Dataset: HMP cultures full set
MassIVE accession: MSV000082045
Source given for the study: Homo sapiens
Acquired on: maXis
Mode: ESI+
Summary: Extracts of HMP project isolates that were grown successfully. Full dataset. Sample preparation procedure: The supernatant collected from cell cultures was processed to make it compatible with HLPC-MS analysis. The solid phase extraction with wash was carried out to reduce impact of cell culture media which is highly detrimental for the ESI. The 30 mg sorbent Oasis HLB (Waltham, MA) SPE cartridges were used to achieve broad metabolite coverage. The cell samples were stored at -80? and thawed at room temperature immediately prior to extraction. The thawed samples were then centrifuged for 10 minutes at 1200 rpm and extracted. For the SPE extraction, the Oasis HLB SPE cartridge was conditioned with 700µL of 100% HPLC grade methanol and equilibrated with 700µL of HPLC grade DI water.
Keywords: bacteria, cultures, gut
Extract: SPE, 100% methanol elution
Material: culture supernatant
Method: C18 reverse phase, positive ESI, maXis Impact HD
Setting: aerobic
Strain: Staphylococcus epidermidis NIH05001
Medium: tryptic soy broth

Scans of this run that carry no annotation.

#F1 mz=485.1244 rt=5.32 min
strong (>30%): 313.1683
medium (5-30%): 85.0657 86.0560 95.0452 98.9427 154.9543 172.9631 314.1690 441.8228
weak (<5%): 137.0699 228.9576 257.0302 258.9124 295.7693 317.0547 340.9151 382.0892 388.8899 411.2715 476.7985

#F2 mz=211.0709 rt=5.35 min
strong (>30%): 211.0730
medium (5-30%): 86.0609 107.0417 114.0463 159.0475 183.0812
weak (<5%): 91.0132 119.0426 138.0881 150.9114 151.9726 154.0212 168.0752 204.9208

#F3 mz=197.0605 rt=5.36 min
strong (>30%): 197.0617
medium (5-30%): 98.0225 120.0375 121.0401 128.0222 142.0733 153.0098 154.0131 155.0258 169.0751 174.9136 181.0758 191.8846

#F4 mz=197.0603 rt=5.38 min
strong (>30%): 197.0620
medium (5-30%): 98.0214 109.0609 124.0674 147.0531 154.0213 169.0754
weak (<5%): 74.8883 112.0718 120.0365 138.8964 139.0242 151.0336 152.0517 152.9282 154.9022 156.9248 168.9102 192.9312

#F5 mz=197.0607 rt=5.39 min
strong (>30%): 197.0594
medium (5-30%): 98.0211 120.0359 141.0861 164.9978 169.0679 173.0214
weak (<5%): 84.0074 103.0178 110.0264 124.0277 124.0654 136.0625 172.8564

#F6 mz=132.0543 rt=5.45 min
strong (>30%): 86.0616 132.0525
medium (5-30%): 98.9352 103.0035 116.0221 116.9254 125.0215 128.9801

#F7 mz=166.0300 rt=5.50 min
strong (>30%): 120.0353
medium (5-30%): 84.9251 92.0184 102.9321 120.9301 121.0153 121.0415 124.0372 139.0734 161.9573

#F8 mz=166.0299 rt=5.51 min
strong (>30%): 84.9246 120.0367
medium (5-30%): 103.0153 118.1143 118.9590 120.1171 121.0403 122.0954 143.9223 143.9485

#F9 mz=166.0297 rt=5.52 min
strong (>30%): 84.9236 120.0370
medium (5-30%): 85.0429 102.9292 103.0148 107.0094 114.9143 121.0348 131.0026 135.0312 140.0735 143.9437 160.8910 166.0327
weak (<5%): 148.9625

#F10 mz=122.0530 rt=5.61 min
strong (>30%): 105.0302 122.0533
medium (5-30%): 106.0340
weak (<5%): 97.9689

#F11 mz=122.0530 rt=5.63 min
strong (>30%): 105.0308
medium (5-30%): 106.0338 122.0534
weak (<5%): 79.0227 103.0158

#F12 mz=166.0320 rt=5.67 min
strong (>30%): 120.0390
medium (5-30%): 121.0425 131.0054 161.9564 166.0316
weak (<5%): 103.0139 103.9751 137.0579 148.9697

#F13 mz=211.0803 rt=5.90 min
strong (>30%): 211.0825
medium (5-30%): 86.0662 114.0534 127.0509 154.0270 183.0934 189.0320
weak (<5%): 168.0903 195.0167

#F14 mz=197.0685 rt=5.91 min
strong (>30%): 197.0692
medium (5-30%): 100.0396 115.9197 119.9094 124.0720 126.0860 153.0603 154.0231 169.0850 182.9558 190.9239

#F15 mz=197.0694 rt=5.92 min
strong (>30%): 197.0707
medium (5-30%): 74.9019 98.0248 115.9156 116.0333 120.0469 129.0633 133.9045 133.9262 138.9949 139.0390 147.0682 153.0176 154.0240 156.0549 173.9339

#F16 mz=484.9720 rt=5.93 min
strong (>30%): 484.9736
medium (5-30%): 264.0628 480.5689
weak (<5%): 122.0558 148.0021 150.9787 161.9666 178.9860 180.8584 183.9993 190.8229 192.9392 201.9778 226.9606 245.9141 246.7743 280.9818 283.9382 345.1702 360.8863 427.0732 437.0942 442.8585

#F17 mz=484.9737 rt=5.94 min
strong (>30%): 484.9760
weak (<5%): 147.9266 150.9197 164.8497 164.8800 180.9705 188.8118 225.9702 226.9740 234.0215 243.9584 281.9912 282.8014 298.9707 299.0028 300.9632 301.9680 302.9793 306.8904 313.1703 354.9650 364.9348 419.8418 435.9198 437.2058 446.0301 448.4580 470.0223

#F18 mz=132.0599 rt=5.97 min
strong (>30%): 86.0642
medium (5-30%): 74.9089 74.9944 87.0681 108.9812 113.0333 116.9341 124.9202
weak (<5%): 109.9777

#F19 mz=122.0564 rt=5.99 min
strong (>30%): 105.0332 122.0573
medium (5-30%): 79.0244
weak (<5%): 106.0402

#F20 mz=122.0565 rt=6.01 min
strong (>30%): 105.0343
medium (5-30%): 106.0353 122.0564
weak (<5%): 77.0047 103.0181

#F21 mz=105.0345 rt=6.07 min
strong (>30%): 105.0346
medium (5-30%): 79.0244 103.0198
weak (<5%): 77.0092 81.0132

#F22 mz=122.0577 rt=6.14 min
strong (>30%): 105.0344
medium (5-30%): 106.0389 122.0587

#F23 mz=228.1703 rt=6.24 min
strong (>30%): 228.1708
medium (5-30%): 80.0180 83.0573 84.0516 119.9386 125.0315 135.0680 142.9082 162.9364 163.9205 170.0687 181.0467 181.9253 182.0374 182.0517 188.0694 193.8872 209.0347 211.0405
weak (<5%): 192.0605

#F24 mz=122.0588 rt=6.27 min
strong (>30%): 105.0368
medium (5-30%): 106.0382 122.0605

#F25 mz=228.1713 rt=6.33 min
strong (>30%): 228.1709
medium (5-30%): 86.0655 97.0655 114.0542 116.0385 133.0659 134.9238 141.9588 154.0118 169.0434 176.8835 181.0469 199.1359
weak (<5%): 125.0350

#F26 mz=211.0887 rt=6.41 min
strong (>30%): 211.0890
medium (5-30%): 86.0257 86.0692 98.0238 114.0587 126.0068 138.0868 154.0189 155.0410 183.0982
weak (<5%): 88.9167 193.0795

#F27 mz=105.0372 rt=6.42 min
strong (>30%): 105.0367
medium (5-30%): 103.0264

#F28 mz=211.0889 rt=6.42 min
strong (>30%): 211.0877
medium (5-30%): 86.0699 99.0327 138.0906 156.0317 166.0761 167.0812 183.1029 184.1046

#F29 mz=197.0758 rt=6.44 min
strong (>30%): 197.0763
medium (5-30%): 124.0740 141.0976 144.9317 154.0323 155.9190 174.9229
weak (<5%): 169.0908

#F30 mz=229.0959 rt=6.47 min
strong (>30%): 229.0958
medium (5-30%): 151.0715 163.8619 167.0206 181.0474 182.0479 183.0873 185.9171 189.8923 193.1086

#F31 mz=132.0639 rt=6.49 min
strong (>30%): 86.0673
medium (5-30%): 86.1004 87.0626 110.9869 132.0624
weak (<5%): 112.8978

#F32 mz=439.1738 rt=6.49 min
strong (>30%): 154.9680 182.9950 203.0499 313.1974
medium (5-30%): 81.0413 95.0548 97.0712 98.9536 126.9787 136.0352 147.0577 154.0570 166.0161 183.9472 183.9827 185.0188 195.0224 200.9984 204.0475 207.0556 207.0871 235.0470 302.8371 314.2040 326.1328
weak (<5%): 88.0090 125.0978 211.1470

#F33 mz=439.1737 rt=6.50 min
strong (>30%): 182.9923 203.0517 313.1952
medium (5-30%): 98.9534 123.0826 126.9787 154.9649 183.9974 200.9948 204.0583 266.0501 314.2031 421.1673
weak (<5%): 75.0195 90.0262 111.0712 128.9861 136.0281 178.9426 205.0598 208.0507 252.8099 254.7840 313.1307 315.2136 322.8330 379.0827 404.1461

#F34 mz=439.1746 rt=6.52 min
strong (>30%): 182.9910 313.1945
medium (5-30%): 95.0554 124.0826 126.9801 136.0384 142.0174 154.9662 169.1469 183.9984 200.9976 203.0470 205.0146 214.0191 229.1346 305.8295 313.2343 314.2013 368.9727 383.0881 395.8329 402.1078
weak (<5%): 98.9542 177.9878 207.0597 208.0601 210.9906 249.0792

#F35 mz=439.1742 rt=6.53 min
strong (>30%): 126.9790 182.9942 201.0003 313.1979
medium (5-30%): 81.0416 89.0312 98.9524 116.9560 139.0487 144.9384 153.0514 154.9670 165.9388 167.0191 182.9693 183.9980 185.8979 203.0219 203.0487 204.0537 207.0593 217.0914 239.0714 239.1767 258.9211 270.9199 276.9926 314.2043

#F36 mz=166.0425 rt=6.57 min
strong (>30%): 120.0465
medium (5-30%): 84.9335 103.0225 131.0129 149.0248 166.0428
weak (<5%): 121.0461 149.0065

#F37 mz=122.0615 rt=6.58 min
strong (>30%): 105.0384
medium (5-30%): 106.0423 122.0622
weak (<5%): 103.0234

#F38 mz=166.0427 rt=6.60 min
strong (>30%): 120.0471
medium (5-30%): 103.0238 121.0486 166.0451
weak (<5%): 84.9354 124.0508 139.0833 143.9391 149.0234 164.0710

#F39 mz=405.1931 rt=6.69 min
strong (>30%): 97.0727 301.0432
medium (5-30%): 83.0575 84.0545 85.0727 93.0240 96.0585 98.0775 101.0766 120.0220 123.0857 124.9021 212.1517 239.1768 271.1576 284.0276 284.8546 285.1940 299.1856 330.6668 353.2380 355.1131 359.0642 367.0829 379.6997 386.2172 400.6506 403.2264

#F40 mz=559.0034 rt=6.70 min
strong (>30%): 559.0027
medium (5-30%): 224.9922 356.9918 360.1047 373.0252
weak (<5%): 84.0124 133.0301 149.0058 203.0506 214.9451 218.0847 223.0057 225.9865 226.9879 227.9852 228.8752 284.7379 284.9395 301.9853 314.9787 354.9973 355.9861 357.9851 363.4407 371.0114 374.0135 427.1880 441.0316

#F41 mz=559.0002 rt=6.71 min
strong (>30%): 559.0023
medium (5-30%): 223.0087
weak (<5%): 107.9367 126.0240 149.0242 210.9632 211.9882 224.0085 224.9984 225.9891 226.9857 228.9725 230.9608 263.0752 268.9295 281.9866 284.9479 297.0104 298.9909 300.9849 302.9784 356.9902 357.9986 360.1069 373.0094 374.0129 375.0105 422.9261

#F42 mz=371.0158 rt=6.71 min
strong (>30%): 91.0326 284.9442 354.9825
medium (5-30%): 126.0208 135.0474 145.0453 180.9088 229.0649 249.9668 266.9311 268.9159 270.9086 274.8774 280.9907 282.9634 285.9447 286.9385 287.0669 298.9944 302.9429 303.9575 306.9594 329.8293 355.9769 356.9813

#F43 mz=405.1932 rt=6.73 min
strong (>30%): 84.0538 95.0579 301.0499
medium (5-30%): 81.0451 85.0030 98.0724 101.0814 109.0620 123.0802 153.0387 162.8711 165.0638 244.0416 261.1784 266.0163 267.7353 271.1482 271.1861 284.0382 285.0266 286.7498 299.1827 302.0555 313.2072 319.0167 356.7289 383.0757 398.9197

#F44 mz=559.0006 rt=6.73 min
strong (>30%): 559.0049
medium (5-30%): 206.9793 218.9886 224.9943 229.0958 279.9115 297.0075 301.1450 303.0527 332.6869 334.0677 356.9603 371.0021 384.9411 387.0052
weak (<5%): 263.0960 299.1757 360.0975 373.0120 387.1803

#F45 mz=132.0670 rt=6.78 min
strong (>30%): 86.0695 132.0644
medium (5-30%): 87.0285 87.0725 87.9774 88.9847 96.9812 98.9916 106.9817 108.9905 109.9848 116.0404 126.9382
weak (<5%): 110.8805

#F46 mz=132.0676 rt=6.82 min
strong (>30%): 86.0711 132.0671
medium (5-30%): 96.9817 103.0224 105.9876

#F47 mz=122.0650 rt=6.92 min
strong (>30%): 105.0412
medium (5-30%): 103.0243 106.0447 122.0646
weak (<5%): 79.0282 80.0290 95.0200 97.9798

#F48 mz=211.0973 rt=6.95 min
strong (>30%): 211.0975
medium (5-30%): 86.0728 107.0522
weak (<5%): 123.0641 183.1056 185.1263 208.0365

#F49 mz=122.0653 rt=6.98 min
strong (>30%): 105.0412 122.0651
medium (5-30%): 103.0299 106.0446
weak (<5%): 77.0138 79.0289

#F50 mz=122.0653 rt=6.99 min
strong (>30%): 105.0420 122.0649
medium (5-30%): 79.0296
weak (<5%): 103.0274 105.0175 106.0437

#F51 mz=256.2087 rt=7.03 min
strong (>30%): 256.2058
medium (5-30%): 82.9194 84.0184 84.0550 115.9334 195.0967 235.8454
